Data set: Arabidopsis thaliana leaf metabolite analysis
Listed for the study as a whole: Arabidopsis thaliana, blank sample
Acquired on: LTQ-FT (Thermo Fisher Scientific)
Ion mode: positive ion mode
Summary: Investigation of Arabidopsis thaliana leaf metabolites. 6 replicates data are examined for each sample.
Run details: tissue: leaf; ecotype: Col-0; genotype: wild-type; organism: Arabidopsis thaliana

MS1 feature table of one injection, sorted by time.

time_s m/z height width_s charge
2267 1146.563 9.2e4 8 1
2267 510.197 5.2e4 8 -
2270 308.002 7.1e4 8 -
2277 235.181 1.8e5 5 -
2278 1132.547 4.0e4 10 -
2279 235.181 1.6e5 4 -
2282 235.181 2.0e5 23 -
2282 810.414 1.5e5 1046 -
2283 610.284 6.1e4 667 -
2283 1118.723 5.9e4 171 1
2283 1147.566 4.8e4 9 1
2284 235.181 1.6e5 5 -
2284 396.223 6.0e4 6 -
2284 401.178 5.0e4 5 -
2289 236.184 4.9e4 27 -
2292 309.998 9.5e4 27 -
2299 235.181 1.9e5 20 1
2302 1128.552 3.3e5 12 1
2304 1146.563 7.8e4 10 -
2305 376.038 1.2e5 21 -
2306 1114.537 3.3e5 10 1
2314 1156.547 9.8e4 12 1
2320 235.181 2.1e5 15 -
2325 378.036 7.2e4 4 -
2328 309.998 9.4e4 15 -
2328 1174.558 6.5e4 8 1
2331 1142.568 1.5e5 10 1
2331 529.301 7.7e4 8 -
2331 551.283 5.8e4 8 1
2331 349.237 5.0e4 6 -
2333 378.035 1.1e5 75 -
2336 235.181 2.0e5 13 1
2341 309.998 8.6e4 9 -
2341 482.223 4.2e4 6 -
2344 235.180 2.1e5 20 -
2345 235.181 1.8e5 7 -
2349 309.998 8.6e4 12 -
2351 551.283 5.4e4 7 -
2351 529.300 4.3e4 10 -
2353 546.327 4.8e4 7 -
2354 1146.562 3.9e4 10 1
2359 309.998 9.2e4 11 1
2360 235.181 2.1e5 9 -
2360 810.916 1.2e5 668 -
2362 1160.579 4.0e4 13 1
2364 235.180 1.9e5 8 1
2365 1082.547 4.8e4 7 -
2366 1128.552 1.5e5 16 1
2371 235.181 1.9e5 16 -
2375 1156.546 7.3e4 10 -
2377 308.001 8.9e4 146 -
2381 1157.549 5.2e4 14 -
2382 1188.571 1.1e5 10 -
2383 1103.701 4.3e4 9 -
2386 1124.627 1.2e5 4 -
2386 235.180 1.9e5 11 -
2390 1156.583 1.2e5 13 1
2394 482.223 1.6e5 7 1
2394 946.412 4.1e4 5 -
2395 487.179 5.2e4 7 -
2396 235.180 2.0e5 15 1
2398 235.181 2.0e5 6 1
2401 1184.578 4.0e4 14 1
2412 235.181 1.9e5 25 -
2414 235.181 1.6e5 4 -
2415 811.418 5.5e4 108 -
2425 308.002 7.1e4 7 -
2434 309.998 8.9e4 33 -
2437 376.039 9.6e4 7 -
2438 235.181 1.9e5 4 1
2440 235.181 1.9e5 14 1
2446 235.180 1.8e5 8 -
2453 235.181 1.9e5 4 -
2454 308.001 8.0e4 5 -
2455 235.181 1.8e5 9 -
2455 309.998 1.1e5 32 1
2462 235.181 1.9e5 6 -
2469 235.181 1.8e5 15 -
2469 378.035 1.1e5 97 -
2469 309.999 5.3e4 7 -
2483 234.098 6.9e4 3 -
2484 309.998 9.5e4 31 -
2485 234.098 6.1e4 6 -
2487 235.181 2.0e5 18 1
2494 309.999 6.9e4 6 -
2498 376.038 1.2e5 30 -
2504 235.181 2.0e5 26 1
2513 376.039 8.0e4 7 -
2520 308.001 9.7e4 31 -
2521 378.035 1.1e5 129 -
2523 235.181 1.8e5 6 -
2528 235.181 1.8e5 11 -
2538 235.181 1.9e5 6 1
2546 309.999 7.3e4 10 -
2548 235.181 2.0e5 10 1
2549 308.001 8.1e4 4 -
2553 831.450 4.6e4 10 1
2555 826.495 5.6e4 9 1
2560 235.181 1.8e5 12 1
2568 235.180 1.8e5 16 -
2568 376.039 1.1e5 5 -
2569 235.181 1.6e5 4 -
2573 235.181 1.5e5 4 -
2580 309.998 8.6e4 9 -
2582 235.181 1.9e5 8 1
2588 235.180 1.7e5 23 -
2589 376.039 9.9e4 6 -
2589 309.998 9.1e4 27 -
2591 271.188 1.0e5 12 -
2591 249.207 5.0e4 4 -
2593 249.206 5.4e4 12 -
2596 271.189 8.4e4 5 1
2608 309.998 8.2e4 4 -
2609 831.450 4.7e4 11 1
2611 826.495 4.8e4 9 1
2614 235.181 1.7e5 7 -
2618 235.180 1.8e5 18 -
2621 309.998 9.6e4 11 -
2625 378.037 7.0e4 7 -
2628 309.998 9.1e4 5 -
2636 235.181 1.9e5 22 1
2636 308.001 9.6e4 66 -
2637 309.998 9.7e4 9 -
2640 309.998 9.1e4 5 -
2643 235.180 1.8e5 15 -
2656 235.181 1.6e5 4 -
2659 235.180 1.9e5 10 1
2661 235.181 1.6e5 4 1
2661 378.036 6.3e4 7 -
2667 235.180 1.8e5 6 -
2672 309.998 9.5e4 37 -
2679 845.466 6.5e4 9 1
2679 840.510 5.4e4 9 1
2683 235.181 2.1e5 16 -
2683 309.998 9.6e4 6 -
2688 309.998 8.8e4 15 -
2689 235.180 2.1e5 23 -
2694 309.999 6.7e4 5 -
2699 308.001 9.3e4 76 -
2700 235.181 1.7e5 6 1
2708 235.181 1.6e5 4 -
2709 309.998 9.4e4 27 1
2716 235.181 1.9e5 12 1
2719 810.499 4.8e4 10 -
2720 815.455 5.9e4 10 1
2729 235.181 1.5e5 4 -
2730 845.466 6.4e4 9 1
2734 235.181 1.9e5 18 -
2739 235.180 1.8e5 9 1
2746 309.998 7.8e4 9 -
2747 235.181 1.9e5 11 1
2749 309.998 8.0e4 5 1
2755 235.181 2.1e5 13 -
2758 810.500 4.4e4 18 1
2759 815.455 9.0e4 19 1
2766 309.998 8.3e4 34 -
2767 235.181 2.0e5 12 1
2771 905.487 5.2e4 9 1
2778 235.181 2.1e5 4 -
2780 235.181 2.0e5 10 1
2786 235.181 2.1e5 9 1
2787 956.631 9.8e4 99 -
2788 962.590 7.6e4 86 -
2793 235.181 2.0e5 5 -
2801 810.500 3.9e4 11 -
2802 815.455 1.3e5 13 1
2804 235.181 1.7e5 11 -
2809 235.180 2.0e5 16 -
2816 309.998 8.5e4 34 -
2816 957.634 5.9e4 87 -
2817 235.181 2.2e5 14 -
2817 873.497 5.1e4 20 -
2819 961.586 1.3e5 99 -
2825 815.455 1.6e5 10 1
2825 810.500 3.9e4 9 1
2826 235.181 2.0e5 8 -
2828 309.998 7.3e4 15 -
2845 235.180 2.0e5 19 1
2846 309.998 8.0e4 19 -
2853 235.181 1.9e5 4 -
2859 235.181 2.0e5 15 -
2862 843.486 4.6e4 9 1
2867 309.999 7.4e4 5 -
2868 308.001 7.5e4 5 -
2874 235.181 2.0e5 11 -
2875 309.999 5.9e4 8 -
2878 1182.166 1.1e5 10 -
2879 797.444 9.0e5 15 1
2879 813.419 1.1e5 15 1
2881 613.410 3.9e5 12 1
2881 792.489 3.1e5 13 1
2881 775.463 2.3e5 12 1
2881 1181.665 8.3e4 11 1
2881 1009.637 8.2e4 13 1
2882 1150.494 1.1e5 13 1
2882 1383.736 8.1e4 12 1
2882 1183.169 4.4e4 11 -
2883 235.181 2.1e5 8 -
2883 309.998 7.5e4 12 -
2883 794.436 5.8e4 11 2
